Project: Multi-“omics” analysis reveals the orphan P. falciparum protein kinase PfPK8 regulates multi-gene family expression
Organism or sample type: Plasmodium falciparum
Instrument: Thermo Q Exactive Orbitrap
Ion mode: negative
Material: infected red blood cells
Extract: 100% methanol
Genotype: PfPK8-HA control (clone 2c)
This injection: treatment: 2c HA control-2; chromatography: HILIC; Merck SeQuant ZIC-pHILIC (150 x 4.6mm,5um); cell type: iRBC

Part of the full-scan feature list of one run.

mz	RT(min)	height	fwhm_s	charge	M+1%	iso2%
109.004	1.69	1.4e6	52	-	-	-
109.004	2.42	1.5e6	53	-	-	-
85.950	3.62	7.9e5	6	-	-	-
821.533	3.63	1.1e6	14	1	56	-
747.518	3.65	2.5e7	14	1	44	12
773.533	3.65	2.0e7	14	1	45	-
771.518	3.65	1.4e7	13	1	46	-
745.503	3.65	1.2e7	14	1	41	-
769.503	3.65	8.6e6	13	1	47	-
743.487	3.65	5.2e6	13	1	42	-
795.518	3.65	4.5e6	14	1	54	-
797.532	3.65	2.8e6	14	1	41	-
767.487	3.65	2.7e6	13	1	50	-
759.516	3.65	1.5e6	14	-	-	-
109.004	3.65	1.5e6	87	-	-	-
719.487	3.65	1.5e6	13	1	37	20
793.503	3.65	1.3e6	14	1	47	-
733.503	3.65	1.2e6	13	1	45	-
823.548	3.65	1.1e6	14	1	51	-
85.727	3.65	6.9e5	13	-	-	-
777.556	3.65	6.0e5	21	1	28	-
757.500	3.65	5.8e5	17	-	-	-
417.768	3.71	7.8e5	15	2	54	-
776.552	3.73	2.5e6	20	-	-	-
761.526	3.73	2.4e6	19	1	31	11
404.761	3.73	2.4e6	14	-	-	-
416.761	3.73	7.7e5	15	-	-	-
806.498	3.73	6.9e5	14	-	-	-
832.511	3.73	5.7e5	15	-	-	-
808.513	3.74	3.4e6	14	1	51	-
834.528	3.74	3.3e6	15	-	-	-
321.210	3.74	1.7e6	11	1	16	-
758.499	3.74	1.3e6	15	-	-	-
391.753	3.74	1.2e6	15	2	43	-
339.200	3.74	6.9e5	11	1	12	-
1011.763	3.74	6.3e5	16	1	68	-
671.466	3.74	5.0e5	13	1	37	-
810.529	3.76	8.4e6	16	1	51	25
786.529	3.76	8.3e6	15	1	46	-
784.514	3.76	5.2e6	15	1	42	-
835.534	3.76	4.3e6	17	-	-	-
836.542	3.76	3.9e6	17	1	48	27
859.534	3.76	2.3e6	14	1	50	-
392.761	3.76	2.1e6	16	2	51	-
782.498	3.76	1.8e6	15	1	47	-
885.549	3.76	1.6e6	17	1	54	-
325.184	3.76	1.2e6	10	1	19	-
883.535	3.76	1.2e6	14	1	58	-
833.518	3.76	1.1e6	14	-	-	-
911.565	3.76	1.1e6	14	1	51	22
311.169	3.76	1.1e6	12	1	26	-
673.482	3.76	8.4e5	17	1	41	-
857.519	3.76	8.2e5	14	1	49	-
985.747	3.76	7.0e5	11	1	55	-
760.515	3.77	3.4e6	17	-	-	-
405.263	3.77	1.1e6	15	2	52	-
394.270	3.77	9.3e5	18	-	-	-
403.753	3.77	8.2e5	13	2	55	-
379.753	3.77	8.0e5	14	2	53	-
265.148	3.80	1.6e6	11	1	17	-
788.544	3.82	7.6e6	17	1	44	-
861.550	3.82	4.1e6	16	1	46	-
887.562	3.82	5.8e5	18	-	-	-
831.503	3.82	5.0e5	12	-	-	-
863.565	3.83	5.8e6	17	1	44	-
393.769	3.83	2.2e6	16	1	17	-
311.296	3.83	1.8e6	16	1	23	-
329.249	3.85	1.3e6	14	-	-	-
315.058	3.85	1.1e6	36	-	-	-
790.550	3.88	1.0e6	18	-	-	-
445.085	3.88	1.0e6	28	-	-	-
865.573	3.88	9.0e5	17	-	-	-
297.280	3.88	5.3e5	13	-	-	-
283.264	3.89	3.9e7	20	1	20	2
270.252	3.89	6.3e5	12	-	-	-
511.304	3.91	1.9e6	13	1	28	-
303.233	3.91	1.4e6	15	1	22	-
509.289	3.91	9.4e5	12	1	27	-
224.028	3.91	9.4e5	34	-	-	-
305.249	3.91	7.6e5	15	1	27	-
281.249	3.93	3.3e7	15	1	21	-
223.028	3.93	5.5e6	41	-	-	-
279.233	3.93	5.1e6	14	1	21	-
329.270	3.93	5.0e5	19	-	-	-
301.238	3.93	5.0e5	11	-	-	-
269.249	3.94	3.3e6	14	-	-	-
277.217	3.94	1.6e6	14	-	-	-
267.233	3.94	7.4e5	12	-	-	-
225.025	3.94	6.1e5	39	-	-	-
241.039	3.94	5.0e5	23	-	-	-
255.233	3.96	4.3e7	19	1	17	2
483.273	3.96	1.6e6	11	1	21	-
253.217	3.96	1.2e6	13	1	20	-
163.062	3.96	7.8e5	30	-	-	-
283.298	3.96	5.7e5	7	-	-	-
281.282	3.96	5.0e5	7	-	-	-
297.244	3.97	8.0e5	13	1	18	-
371.066	3.99	4.1e6	31	1	30	-
285.207	3.99	5.1e5	10	-	-	-
299.026	3.99	4.8e5	31	1	26	-
241.217	4.00	1.4e6	14	1	20	-
389.076	4.00	8.3e5	30	-	-	-
255.255	4.02	5.1e5	19	-	-	-
271.192	4.05	7.2e5	11	1	20	-
269.212	4.05	6.4e5	11	-	-	-
257.176	4.07	1.1e6	9	1	16	-
297.047	4.08	8.8e6	36	1	25	15
313.079	4.08	2.3e6	32	1	26	15
816.540	4.08	1.0e6	34	1	56	-
764.520	4.08	8.9e5	39	1	47	-
665.536	4.08	8.4e5	25	1	44	-
373.064	4.08	8.3e5	31	-	-	-
663.521	4.08	7.8e5	31	1	39	-
806.554	4.08	6.4e5	44	1	49	-
255.197	4.08	6.3e5	8	-	-	-
868.571	4.08	6.3e5	26	1	58	-
736.492	4.08	5.1e5	27	1	62	-
165.041	4.10	3.5e6	39	-	-	-
716.524	4.10	2.8e6	80	-	-	-
818.555	4.10	2.7e6	42	1	49	-
199.170	4.10	1.9e6	10	1	12	-
714.508	4.10	1.3e6	49	1	48	-
742.539	4.10	1.3e6	191	-	-	-
712.492	4.10	1.2e6	36	1	42	-
740.524	4.10	1.2e6	51	1	50	-
844.571	4.10	1.1e6	44	1	52	-
842.555	4.10	1.0e6	26	1	55	-
738.508	4.10	1.0e6	44	-	-	-
637.504	4.10	7.7e5	31	1	47	-
639.520	4.10	6.5e5	23	-	-	-
846.586	4.11	1.5e6	50	-	-	-
243.160	4.13	1.3e6	10	1	16	-
241.181	4.13	5.6e5	8	1	10	-
795.562	4.17	7.0e5	64	1	26	-
239.060	4.21	6.5e6	36	-	-	-
229.145	4.21	1.7e6	8	1	13	-
403.307	4.21	1.5e6	29	1	25	6
717.527	4.21	1.1e6	199	-	-	-
253.075	4.21	6.8e5	15	1	21	-
241.056	4.21	6.7e5	29	1	14	-
227.165	4.21	5.3e5	10	1	10	-
820.571	4.22	7.4e6	74	1	47	19
848.602	4.22	1.7e6	172	1	48	15
794.555	4.22	1.6e6	58	-	-	-
792.542	4.22	1.5e6	47	1	46	-
375.275	4.22	1.2e6	29	1	25	-
240.060	4.22	1.2e6	33	-	-	-
766.535	4.22	8.9e5	50	-	-	-
847.590	4.22	7.6e5	77	-	-	-
743.543	4.22	6.2e5	49	-	-	-
271.155	4.22	5.0e5	9	1	18	-
171.139	4.24	1.4e6	9	1	13	-
336.327	4.28	7.0e5	62	1	29	-
599.320	4.31	1.0e6	14	1	33	9
597.305	4.31	6.7e5	14	1	30	-
213.150	4.31	6.0e5	11	1	12	-
215.129	4.33	1.8e6	8	1	12	-
257.139	4.33	5.1e5	12	1	19	-
157.123	4.34	3.2e6	10	1	11	-
199.134	4.47	5.6e5	10	1	12	-
201.113	4.48	1.9e6	9	1	12	-
143.108	4.50	1.3e6	11	1	10	-
205.160	4.51	6.6e5	76	-	-	-
280.265	4.53	5.5e5	54	-	-	-
285.207	4.63	5.1e5	8	1	21	-
187.098	4.67	1.9e6	8	1	10	-
129.092	4.70	6.1e5	11	1	11	-
478.294	4.70	5.3e5	14	1	24	-
582.341	4.70	5.2e5	15	-	-	-
109.004	4.74	1.1e6	54	1	7	-
556.326	4.74	7.0e5	11	1	27	-
452.280	4.76	4.9e5	9	1	25	-
171.103	4.77	9.4e5	7	1	9	-
271.192	4.77	6.0e5	6	1	19	-
215.093	4.77	5.7e5	8	-	-	-
173.082	4.79	1.6e6	6	1	9	-
316.657	4.79	1.4e6	5	2	38	-
298.190	4.79	9.6e5	5	2	28	-
713.475	4.79	9.3e5	10	-	-	-
237.125	4.79	6.2e5	7	1	7	-
313.119	4.79	6.0e5	7	1	17	-
371.219	4.80	7.4e6	6	1	21	4
185.106	4.80	4.0e6	5	2	20	-
634.321	4.80	2.6e6	6	1	31	10
474.236	4.80	2.6e6	6	1	29	5
677.497	4.80	2.4e6	6	1	45	11
739.499	4.80	2.0e6	6	-	-	-
370.235	4.80	1.3e6	6	-	-	-
236.614	4.80	1.1e6	6	2	19	-
159.066	4.80	9.7e5	6	1	8	-
115.076	4.80	9.7e5	6	-	-	-
229.144	4.80	9.0e5	5	-	-	-
547.734	4.80	8.1e5	5	2	56	-
468.247	4.80	8.1e5	5	1	28	-
243.160	4.80	7.7e5	5	1	18	-
498.257	4.80	7.6e5	5	1	28	-
257.176	4.80	7.4e5	6	1	19	-
157.087	4.80	6.0e5	6	-	-	-
296.797	4.80	5.9e5	6	3	44	-
364.820	4.80	5.9e5	5	3	62	-
454.231	4.80	5.4e5	6	1	25	-
391.209	4.80	5.3e5	5	1	24	-
528.268	4.82	7.3e6	6	1	25	5
451.329	4.82	4.9e6	6	1	27	4
513.330	4.82	2.4e6	6	-	-	-
514.327	4.82	1.4e6	8	1	30	-
215.129	4.82	6.1e5	6	1	15	-
129.056	4.82	6.1e5	23	-	-	-
101.061	4.82	5.8e5	8	-	-	-
487.306	4.85	3.3e6	9	1	27	33
257.151	4.96	7.4e5	17	-	-	-
740.524	5.58	6.9e5	139	-	-	-
382.173	5.79	5.0e5	60	1	19	-
415.183	6.42	5.5e5	56	1	23	-
109.004	6.56	1.4e6	65	-	-	-
109.004	6.70	1.2e6	8	-	-	-
745.558	6.75	7.5e5	135	1	27	-
744.555	6.91	1.6e6	136	-	-	-
109.004	6.91	1.6e6	4	-	-	-
109.004	7.15	1.7e6	13	-	-	-
109.004	7.21	1.6e6	4	-	-	-
109.004	7.26	1.5e6	9	-	-	-
353.049	7.26	6.7e5	8	1	27	-
114.936	7.52	1.5e6	61	-	-	-
109.004	7.53	1.8e6	10	-	-	-
873.671	7.60	1.1e6	25	1	57	-
875.685	7.60	8.0e5	28	1	53	17
213.161	7.68	8.9e5	21	-	-	-
293.176	7.68	8.6e5	67	1	22	2
149.995	7.68	6.8e5	81	-	-	-
221.082	7.69	5.2e5	39	1	16	-
129.092	7.71	1.4e6	21	1	10	-
763.561	7.73	3.7e6	9	1	46	15
151.015	7.73	2.2e6	101	1	7	-
109.004	7.73	2.1e6	18	1	5	-
114.936	7.73	2.0e6	16	1	3	52
171.103	7.73	9.9e5	10	1	10	-
193.051	7.73	8.8e5	15	1	18	-
143.108	7.73	7.4e5	23	-	-	-
154.087	7.73	6.1e5	11	1	8	-
227.202	7.74	5.8e6	57	1	17	1
241.156	7.74	1.6e6	9	1	14	-
91.022	7.74	5.3e5	8	-	-	-
115.076	7.76	7.2e6	6	1	9	-
439.329	7.76	7.4e5	7	1	14	-
199.098	7.76	6.4e5	8	-	-	-
157.123	7.76	5.4e5	89	-	-	-
176.021	7.76	4.8e5	5	-	-	-
385.234	7.77	2.1e7	6	1	22	4
353.049	7.77	1.8e7	5	1	21	4
599.320	7.77	3.1e6	5	1	32	5
159.066	7.77	2.5e6	5	1	7	-
237.125	7.77	2.4e6	10	1	14	4
214.145	7.77	2.4e6	6	1	13	-
478.294	7.77	1.1e6	5	1	27	-
597.305	7.77	1.1e6	6	1	28	-
157.051	7.77	9.7e5	6	-	-	-
157.087	7.77	7.6e5	5	-	-	-
371.060	7.77	7.5e5	5	1	20	-
480.310	7.77	7.5e5	6	1	31	-
352.065	7.77	7.3e5	5	-	-	-
327.230	7.77	6.9e5	6	1	26	-
524.300	7.77	6.6e5	5	1	27	-
582.341	7.77	6.5e5	5	1	39	-
584.357	7.77	6.4e5	6	1	25	-
440.312	7.77	6.4e5	5	1	23	-
391.285	7.77	6.3e5	5	1	28	-
467.324	7.77	6.0e5	7	-	-	-
611.404	7.77	5.8e5	5	1	28	-
185.082	7.77	5.7e5	9	-	-	-
201.077	7.77	5.2e5	6	-	-	-
215.093	7.77	5.2e5	11	-	-	-
242.176	7.77	5.1e5	5	-	-	-
451.329	7.79	2.9e7	6	1	27	4
677.497	7.79	1.8e7	5	1	43	9
225.161	7.79	1.4e7	5	1	14	1
513.329	7.79	1.4e7	6	1	38	9
739.498	7.79	1.3e7	5	1	43	13
101.061	7.79	6.1e6	5	1	6	-
129.056	7.79	3.5e6	5	-	-	-
127.040	7.79	2.0e6	5	1	7	-
121.030	7.79	2.0e6	5	1	8	-
316.657	7.79	1.5e6	4	2	27	-
143.071	7.79	1.3e6	5	-	-	-
452.283	7.79	1.3e6	6	1	19	10
634.320	7.79	1.1e6	5	1	39	11
227.140	7.79	1.0e6	5	1	15	24
131.035	7.79	9.8e5	5	-	-	-
99.009	7.79	9.8e5	5	-	-	-
229.156	7.79	9.3e5	5	-	-	-
201.124	7.79	9.0e5	5	-	-	-
667.423	7.79	8.4e5	7	2	67	-
556.325	7.79	8.1e5	6	1	24	-
527.346	7.79	7.7e5	4	1	26	-
143.035	7.79	7.6e5	5	-	-	-
242.140	7.79	7.5e5	6	-	-	-
145.051	7.79	7.3e5	5	-	-	-
127.076	7.79	6.5e5	5	-	-	-
470.255	7.79	6.2e5	7	2	43	-
200.129	7.79	5.8e5	5	-	-	-
313.119	7.79	5.8e5	4	-	-	-
497.334	7.79	5.7e5	5	1	24	-
171.066	7.79	5.5e5	6	-	-	-
805.387	7.79	5.2e5	5	1	58	16
498.258	7.79	5.1e5	5	1	27	-
753.514	7.79	5.0e5	5	1	43	-
271.167	7.79	4.9e5	5	-	-	-
528.267	7.80	7.5e6	6	1	26	6
474.236	7.80	4.6e6	6	1	28	5
487.306	7.80	3.3e6	8	1	30	33
138.056	7.80	2.9e6	6	-	-	-
236.614	7.80	2.0e6	6	-	-	-
128.035	7.80	2.0e6	6	-	-	-
117.056	7.80	1.7e6	5	-	-	-
134.047	7.80	1.5e6	5	-	-	-
254.698	7.80	1.4e6	7	3	30	-
369.251	7.80	1.2e6	5	1	20	-
187.109	7.80	1.1e6	5	1	9	-
121.041	7.80	9.4e5	5	-	-	-
87.045	7.80	8.3e5	5	-	-	-
370.234	7.80	7.4e5	6	-	-	-
457.247	7.80	6.7e5	7	2	55	-
471.262	7.80	6.4e5	7	2	55	-
122.025	7.80	6.1e5	5	-	-	-
483.318	7.80	5.6e5	6	1	20	-
87.008	7.80	5.1e5	9	-	-	-
133.992	7.80	5.0e5	4	-	-	-
85.029	7.80	4.9e5	8	-	-	-
596.402	7.80	4.8e5	6	-	-	-
713.474	7.83	6.3e5	11	1	51	40
308.125	8.09	7.9e5	34	-	-	-
168.067	8.21	8.9e5	11	1	9	-
217.119	8.24	6.5e5	43	-	-	-
89.024	8.47	7.5e5	8	-	-	-
89.024	8.61	2.0e6	9	-	-	-
916.599	8.74	5.2e5	48	-	-	-
89.024	8.76	4.7e6	9	-	-	-
915.596	8.83	1.0e6	50	-	-	-
89.024	8.85	6.8e6	6	-	-	-
89.024	8.91	7.8e6	4	-	-	-
497.172	8.91	9.8e5	59	1	23	12
89.024	9.00	9.6e6	6	-	-	-
613.389	9.15	1.7e6	16	1	41	11
237.124	9.15	1.1e6	13	1	9	-
220.101	9.16	6.7e6	12	1	11	4
458.200	9.16	1.1e6	14	1	21	10
89.024	9.18	1.4e7	11	1	4	1
237.131	9.21	5.2e5	12	-	-	-
89.024	9.24	1.3e7	16	-	-	-
237.124	9.35	1.5e6	13	-	-	-
237.065	9.41	2.3e6	8	-	-	-
237.111	9.43	2.2e6	14	1	7	-
237.117	9.49	3.2e6	9	1	9	-
237.071	9.49	2.1e6	15	-	-	-
237.066	9.56	3.2e6	6	-	-	-
237.122	9.56	2.1e6	4	-	-	-
237.131	9.56	7.1e5	13	-	-	-
237.045	9.65	5.7e5	7	-	-	-
237.111	9.74	3.2e6	7	-	-	-
237.116	9.81	4.4e6	4	1	8	-
237.059	9.81	2.4e6	4	-	-	-
237.072	9.81	1.7e6	5	-	-	-
481.161	9.81	9.2e5	12	-	-	-
111.020	9.87	6.5e5	21	-	-	-
371.219	9.89	4.9e5	58	-	-	-
237.124	9.92	2.6e6	4	-	-	-
237.052	9.92	9.8e5	31	-	-	-
485.192	9.96	6.5e5	21	-	-	-
128.035	9.98	7.9e6	28	1	6	-
415.183	10.09	2.4e6	21	1	21	-
653.282	10.10	1.4e6	20	-	-	-
237.124	10.12	2.1e6	7	-	-	-
135.031	10.15	7.9e6	11	1	5	-
237.071	10.16	1.9e6	7	-	-	-
373.130	10.18	1.1e6	12	1	18	-
689.428	10.20	2.1e6	135	1	38	-
164.072	10.24	4.0e6	16	-	-	-
237.066	10.24	3.9e6	8	1	7	4
237.111	10.24	2.8e6	9	-	-	-
237.123	10.47	5.0e6	17	-	-	-
477.187	10.47	4.5e6	19	-	-	-
237.071	10.48	6.8e6	11	-	-	-
237.117	10.50	9.5e6	14	1	8	4
475.190	10.51	4.3e7	18	1	21	-
713.289	10.51	2.6e6	17	1	30	22
951.388	10.51	1.3e6	22	1	48	35
478.190	10.51	9.9e5	17	-	-	-
237.091	10.53	5.1e8	20	1	9	4
299.092	10.53	9.7e6	20	1	11	3
146.046	10.53	1.3e6	26	-	-	-
1189.486	10.53	6.9e5	33	1	86	59
93.973	10.53	5.2e5	6	-	-	-
237.111	10.56	4.8e6	7	-	-	-
237.045	10.56	1.3e6	18	-	-	-
237.145	10.56	6.5e5	11	-	-	-
497.172	10.76	1.2e6	11	1	20	11
915.596	10.78	9.8e5	16	1	58	-
109.004	10.78	7.0e5	237	-	-	-
259.073	10.80	9.5e5	34	1	9	6
157.025	10.81	8.7e5	16	1	5	-
